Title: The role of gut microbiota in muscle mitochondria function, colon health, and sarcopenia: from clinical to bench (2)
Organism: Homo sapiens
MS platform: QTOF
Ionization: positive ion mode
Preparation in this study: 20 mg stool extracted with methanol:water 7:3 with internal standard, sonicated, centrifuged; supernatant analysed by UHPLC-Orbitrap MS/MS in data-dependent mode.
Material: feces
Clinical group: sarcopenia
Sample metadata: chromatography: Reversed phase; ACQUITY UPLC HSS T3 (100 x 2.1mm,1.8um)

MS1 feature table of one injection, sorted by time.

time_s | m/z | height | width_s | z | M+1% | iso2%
57 | 126.091 | 6.7e2 | 3 | - | - | -
57 | 230.959 | 4.6e2 | 7 | - | - | -
57 | 335.991 | 4.1e2 | 7 | - | - | -
57 | 62.991 | 3.7e2 | 12 | - | - | -
57 | 130.087 | 3.6e2 | 8 | - | - | -
57 | 219.133 | 3.6e2 | 2 | - | - | -
57 | 168.149 | 3.2e2 | 2 | - | - | -
57 | 168.102 | 1.0e3 | 3 | - | - | -
57 | 240.123 | 9.9e2 | 2 | - | - | -
57 | 202.144 | 6.0e2 | 3 | - | - | -
57 | 212.129 | 5.5e2 | 2 | - | - | -
57 | 176.128 | 4.9e2 | 3 | - | - | -
57 | 137.504 | 4.4e2 | 12 | - | - | -
57 | 223.022 | 4.2e2 | 6 | - | - | -
57 | 78.034 | 3.4e2 | 2 | - | - | -
58 | 183.113 | 1.5e3 | 2 | - | - | -
58 | 228.160 | 1.4e3 | 2 | - | - | -
58 | 157.097 | 1.0e3 | 2 | - | - | -
58 | 174.123 | 9.4e2 | 2 | - | - | -
58 | 194.117 | 8.8e2 | 4 | - | - | -
58 | 116.107 | 8.7e2 | 3 | - | - | -
58 | 179.964 | 8.5e2 | 8 | - | - | -
58 | 227.139 | 7.7e2 | 2 | - | - | -
58 | 98.497 | 6.4e2 | 12 | - | - | -
58 | 130.050 | 5.5e2 | 12 | - | - | -
58 | 195.160 | 5.1e2 | 3 | - | - | -
58 | 378.175 | 4.4e2 | 2 | - | - | -
58 | 210.112 | 4.0e2 | 3 | - | - | -
58 | 308.973 | 4.0e2 | 7 | - | - | -
58 | 155.082 | 3.9e2 | 2 | - | - | -
58 | 218.139 | 3.7e2 | 5 | - | - | -
58 | 367.952 | 3.0e2 | 5 | - | - | -
58 | 272.975 | 2.9e2 | 2 | - | - | -
58 | 203.175 | 7.9e2 | 2 | - | - | -
58 | 135.091 | 6.8e2 | 4 | - | - | -
58 | 292.955 | 6.0e2 | 10 | - | - | -
58 | 306.032 | 3.7e2 | 6 | - | - | -
58 | 78.014 | 3.6e2 | 7 | - | - | -
59 | 201.159 | 1.7e3 | 2 | - | - | -
59 | 171.113 | 7.9e2 | 5 | - | - | -
59 | 99.991 | 3.2e2 | 8 | - | - | -
59 | 55.054 | 1.1e3 | 5 | - | - | -
59 | 209.964 | 9.4e2 | 12 | - | - | -
59 | 162.112 | 9.3e2 | 3 | - | - | -
59 | 182.117 | 7.3e2 | 5 | - | - | -
59 | 83.050 | 6.5e2 | 4 | - | - | -
59 | 150.951 | 6.3e2 | 9 | - | - | -
59 | 182.165 | 4.9e2 | 3 | - | - | -
60 | 329.988 | 9.9e2 | 9 | - | - | -
60 | 98.470 | 5.1e2 | 6 | - | - | -
60 | 249.979 | 4.7e2 | 6 | - | - | -
60 | 91.481 | 4.0e2 | 8 | - | - | -
60 | 50.973 | 3.0e2 | 6 | - | - | -
60 | 72.938 | 2.9e2 | 2 | - | - | -
60 | 144.048 | 1.5e3 | 3 | - | - | -
60 | 61.011 | 1.1e3 | 13 | - | - | -
60 | 114.067 | 1.1e3 | 3 | - | - | -
60 | 270.976 | 7.4e2 | 8 | - | - | -
60 | 148.971 | 3.5e2 | 5 | - | - | -
61 | 158.092 | 1.0e3 | 3 | - | - | -
61 | 123.092 | 8.2e2 | 4 | - | - | -
61 | 65.994 | 7.7e2 | 10 | - | - | -
61 | 108.081 | 1.6e3 | 4 | - | - | -
61 | 150.092 | 1.1e3 | 3 | - | - | -
61 | 117.055 | 9.1e2 | 2 | - | - | -
61 | 153.102 | 5.6e2 | 6 | - | - | -
62 | 157.133 | 1.3e3 | 3 | - | - | -
62 | 168.113 | 1.2e3 | 3 | - | - | -
62 | 69.070 | 8.9e2 | 3 | - | - | -
62 | 120.080 | 4.2e2 | 3 | - | - | -
62 | 114.092 | 4.1e2 | 8 | - | - | -
62 | 62.018 | 3.6e2 | 9 | - | - | -
62 | 95.061 | 1.2e3 | 4 | - | - | -
62 | 149.107 | 1.1e3 | 3 | - | - | -
62 | 192.160 | 4.8e2 | 2 | - | - | -
62 | 109.076 | 4.6e2 | 3 | - | - | -
63 | 167.117 | 8.9e2 | 4 | - | - | -
63 | 176.165 | 4.9e2 | 2 | - | - | -
63 | 152.071 | 1.1e3 | 4 | - | - | -
63 | 99.092 | 7.9e2 | 2 | - | - | -
63 | 163.061 | 6.8e2 | 2 | - | - | -
64 | 137.107 | 8.8e2 | 7 | - | - | -
64 | 113.071 | 4.1e2 | 6 | - | - | -
64 | 230.959 | 3.9e2 | 4 | - | - | -
64 | 206.118 | 1.3e3 | 3 | - | - | -
64 | 187.144 | 1.0e3 | 3 | - | - | -
64 | 491.245 | 8.1e2 | 4 | - | - | -
64 | 214.144 | 8.1e2 | 6 | - | - | -
64 | 205.118 | 3.9e2 | 2 | - | - | -
65 | 145.098 | 1.6e3 | 7 | - | - | -
65 | 204.102 | 6.4e2 | 4 | - | - | -
65 | 72.045 | 5.0e2 | 7 | - | - | -
65 | 260.197 | 4.4e2 | 9 | - | - | -
66 | 185.129 | 8.8e2 | 5 | - | - | -
67 | 96.044 | 1.5e3 | 4 | - | - | -
67 | 189.124 | 1.4e3 | 4 | - | - | -
67 | 125.107 | 1.1e3 | 4 | - | - | -
67 | 118.086 | 8.3e2 | 5 | - | - | -
67 | 173.165 | 4.2e2 | 3 | - | - | -
67 | 219.134 | 1.8e3 | 4 | - | - | -
67 | 168.065 | 1.4e3 | 3 | - | - | -
67 | 133.032 | 1.4e3 | 2 | - | - | -
67 | 104.053 | 1.4e3 | 2 | - | - | -
67 | 229.154 | 1.4e3 | 2 | - | - | -
67 | 80.050 | 1.2e3 | 3 | - | - | -
67 | 309.180 | 1.2e3 | 2 | - | - | -
67 | 158.092 | 1.2e3 | 2 | - | - | -
67 | 168.102 | 1.0e3 | 4 | - | - | -
67 | 186.086 | 9.4e2 | 2 | - | - | -
67 | 203.140 | 9.4e2 | 3 | - | - | -
67 | 240.123 | 8.7e2 | 3 | - | - | -
67 | 254.139 | 8.6e2 | 3 | - | - | -
67 | 190.107 | 8.4e2 | 3 | - | - | -
67 | 235.119 | 8.0e2 | 4 | - | - | -
67 | 245.186 | 7.7e2 | 2 | - | - | -
67 | 110.035 | 7.6e2 | 3 | - | - | -
67 | 197.128 | 7.1e2 | 9 | - | - | -
67 | 92.050 | 6.4e2 | 3 | - | - | -
67 | 119.049 | 6.3e2 | 2 | - | - | -
67 | 198.112 | 5.9e2 | 4 | - | - | -
67 | 156.079 | 5.7e2 | 2 | - | - | -
67 | 200.175 | 5.5e2 | 2 | - | - | -
67 | 237.123 | 5.5e2 | 11 | - | - | -
67 | 56.050 | 5.4e2 | 2 | - | - | -
67 | 313.176 | 4.6e2 | 3 | - | - | -
67 | 140.081 | 4.5e2 | 5 | - | - | -
67 | 198.076 | 3.7e2 | 7 | - | - | -
67 | 247.165 | 3.3e2 | 2 | - | - | -
67 | 389.238 | 3.0e2 | 2 | - | - | -
67 | 208.133 | 2.8e2 | 2 | - | - | -
67 | 87.044 | 2.7e2 | 4 | - | - | -
67 | 360.164 | 2.5e2 | 3 | - | - | -
68 | 223.107 | 1.8e3 | 3 | - | - | -
68 | 290.134 | 1.7e3 | 3 | - | - | -
68 | 204.133 | 1.6e3 | 3 | - | - | -
68 | 112.050 | 1.4e3 | 3 | - | - | -
68 | 188.128 | 1.2e3 | 3 | - | - | -
68 | 251.139 | 1.2e3 | 3 | - | - | -
68 | 154.087 | 1.1e3 | 8 | - | - | -
68 | 229.119 | 1.1e3 | 3 | - | - | -
68 | 250.111 | 9.7e2 | 3 | - | - | -
68 | 123.044 | 9.6e2 | 3 | - | - | -
68 | 272.124 | 9.3e2 | 7 | - | - | -
68 | 212.092 | 8.7e2 | 3 | - | - | -
68 | 175.107 | 8.5e2 | 4 | - | - | -
68 | 238.108 | 8.4e2 | 4 | - | - | -
68 | 119.035 | 8.0e2 | 2 | - | - | -
68 | 78.034 | 7.8e2 | 2 | - | - | -
68 | 274.139 | 7.8e2 | 5 | - | - | -
68 | 199.108 | 7.7e2 | 4 | - | - | -
68 | 268.116 | 7.5e2 | 3 | - | - | -
68 | 204.087 | 7.2e2 | 3 | - | - | -
68 | 102.055 | 7.0e2 | 5 | - | - | -
68 | 217.119 | 6.6e2 | 3 | - | - | -
68 | 175.001 | 6.2e2 | 2 | - | - | -
68 | 325.175 | 5.8e2 | 2 | - | - | -
68 | 169.097 | 5.6e2 | 9 | - | - | -
68 | 234.134 | 5.3e2 | 13 | - | - | -
68 | 273.144 | 5.3e2 | 4 | - | - | -
68 | 207.113 | 5.2e2 | 10 | - | - | -
68 | 187.108 | 4.9e2 | 3 | - | - | -
68 | 232.153 | 4.7e2 | 4 | - | - | -
68 | 159.113 | 4.6e2 | 5 | - | - | -
68 | 202.118 | 4.5e2 | 4 | - | - | -
68 | 283.165 | 4.4e2 | 10 | - | - | -
68 | 329.179 | 4.2e2 | 3 | - | - | -
68 | 285.145 | 4.1e2 | 3 | - | - | -
68 | 329.134 | 3.9e2 | 2 | - | - | -
68 | 108.045 | 3.9e2 | 3 | - | - | -
68 | 127.087 | 3.4e2 | 2 | - | - | -
68 | 147.044 | 3.1e2 | 2 | - | - | -
68 | 257.119 | 2.8e2 | 2 | - | - | -
68 | 175.144 | 1.7e3 | 3 | - | - | -
68 | 166.123 | 1.4e3 | 7 | - | - | -
68 | 158.117 | 1.3e3 | 3 | - | - | -
68 | 212.053 | 1.1e3 | 3 | - | - | -
68 | 241.155 | 9.8e2 | 4 | - | - | -
68 | 282.122 | 9.3e2 | 3 | - | - | -
68 | 190.071 | 8.9e2 | 4 | - | - | -
68 | 236.114 | 8.4e2 | 2 | - | - | -
68 | 256.119 | 8.4e2 | 4 | - | - | -
68 | 220.099 | 7.6e2 | 3 | - | - | -
68 | 140.107 | 7.3e2 | 6 | - | - | -
68 | 243.134 | 6.8e2 | 4 | - | - | -
68 | 94.040 | 6.5e2 | 6 | - | - | -
68 | 163.061 | 5.6e2 | 3 | - | - | -
68 | 200.128 | 5.4e2 | 4 | - | - | -
68 | 91.055 | 5.3e2 | 3 | - | - | -
68 | 288.198 | 5.1e2 | 5 | - | - | -
68 | 242.103 | 5.1e2 | 5 | - | - | -
68 | 201.124 | 4.6e2 | 9 | - | - | -
68 | 260.155 | 4.6e2 | 2 | - | - | -
68 | 184.142 | 4.6e2 | 3 | - | - | -
68 | 228.124 | 4.5e2 | 5 | - | - | -
68 | 86.061 | 4.4e2 | 8 | - | - | -
68 | 315.156 | 4.1e2 | 5 | - | - | -
68 | 284.150 | 4.0e2 | 2 | - | - | -
68 | 114.066 | 3.9e2 | 6 | - | - | -
68 | 112.112 | 3.9e2 | 4 | - | - | -
68 | 248.129 | 3.9e2 | 3 | - | - | -
